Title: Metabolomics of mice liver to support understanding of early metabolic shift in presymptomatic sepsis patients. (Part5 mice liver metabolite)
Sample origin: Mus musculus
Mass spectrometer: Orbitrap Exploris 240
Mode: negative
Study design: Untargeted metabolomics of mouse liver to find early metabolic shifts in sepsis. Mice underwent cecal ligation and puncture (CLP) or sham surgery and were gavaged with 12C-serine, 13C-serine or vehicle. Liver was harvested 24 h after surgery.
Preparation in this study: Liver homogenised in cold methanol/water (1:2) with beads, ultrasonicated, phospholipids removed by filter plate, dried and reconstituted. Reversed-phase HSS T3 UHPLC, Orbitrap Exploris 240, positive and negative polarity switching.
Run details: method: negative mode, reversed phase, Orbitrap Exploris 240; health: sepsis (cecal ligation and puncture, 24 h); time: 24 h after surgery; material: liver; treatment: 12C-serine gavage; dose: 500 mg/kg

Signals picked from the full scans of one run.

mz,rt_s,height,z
374.078,379,1.8e6,1
68.996,379,1.4e6,-
364.049,379,1.1e6,1
459.319,379,8.5e5,-
558.236,379,5.3e5,-
548.207,379,4.4e5,-
354.021,379,3.8e5,-
676.325,381,3.1e5,2
146.939,383,1.0e6,-
263.140,383,4.4e5,1
304.130,385,3.4e5,1
391.116,385,3.1e5,-
261.128,385,3.0e5,-
178.051,387,1.4e6,1
145.931,387,8.3e5,-
232.119,387,9.2e5,1
293.151,387,8.7e5,1
146.082,387,4.3e5,-
367.013,387,3.3e5,1
377.041,387,3.2e5,1
330.204,388,8.5e5,1
243.171,389,1.5e6,1
261.128,391,2.2e6,1
760.400,391,8.1e5,2
406.050,391,4.3e5,-
263.140,391,5.2e6,1
230.997,391,3.0e6,1
408.063,391,7.9e5,1
398.034,391,5.2e5,1
527.288,391,4.5e5,-
544.299,391,3.0e5,1
68.996,392,1.6e6,-
295.112,392,3.4e5,1
89.024,393,4.3e5,-
302.151,395,3.9e5,1
327.135,395,6.2e5,1
243.171,396,7.5e6,1
388.094,396,1.4e6,1
487.350,396,1.2e6,1
378.065,396,6.9e5,1
300.193,396,4.2e5,1
634.333,396,3.0e5,2
493.315,398,3.9e5,1
316.188,400,3.2e5,1
243.171,401,1.2e7,1
487.350,401,2.5e6,1
388.094,401,2.0e6,1
378.065,401,9.1e5,1
357.164,401,3.4e5,-
574.382,402,5.9e5,-
358.198,402,5.3e5,1
261.124,402,4.7e5,1
330.204,403,2.4e6,1
444.197,403,9.8e5,1
358.181,403,7.8e5,1
295.112,403,6.2e5,1
146.939,403,1.0e6,-
273.146,403,3.7e5,1
316.167,405,3.0e5,-
243.135,406,1.2e6,1
521.299,406,3.6e5,-
277.156,407,5.0e6,1
422.078,407,6.8e5,-
555.319,407,5.8e5,-
357.149,407,5.4e5,-
547.206,408,7.0e5,1
469.189,408,3.7e5,-
433.213,408,3.1e5,-
328.224,409,1.2e6,1
513.254,409,7.9e5,1
442.217,409,5.0e5,1
435.238,409,4.4e5,1
316.167,409,5.8e5,1
845.453,409,3.4e5,2
186.114,411,9.2e5,1
422.078,411,6.9e5,1
277.156,411,4.6e6,1
555.319,411,5.7e5,1
357.214,414,2.7e6,1
471.207,414,5.9e5,1
555.265,414,4.9e5,1
477.249,414,3.2e5,1
68.996,415,1.6e6,-
289.141,415,3.8e5,1
314.209,415,3.0e5,1
311.140,415,1.4e6,1
454.267,415,7.0e5,1
316.167,416,8.5e5,1
340.224,417,9.6e5,1
397.246,417,8.1e5,1
454.217,417,3.1e5,-
538.198,417,6.3e5,1
358.198,417,3.9e5,1
348.193,419,3.2e5,1
342.240,420,9.3e5,1
171.066,420,6.0e5,1
173.082,421,8.5e5,1
670.361,423,4.8e5,1
563.234,424,4.5e5,1
561.255,424,3.9e5,1
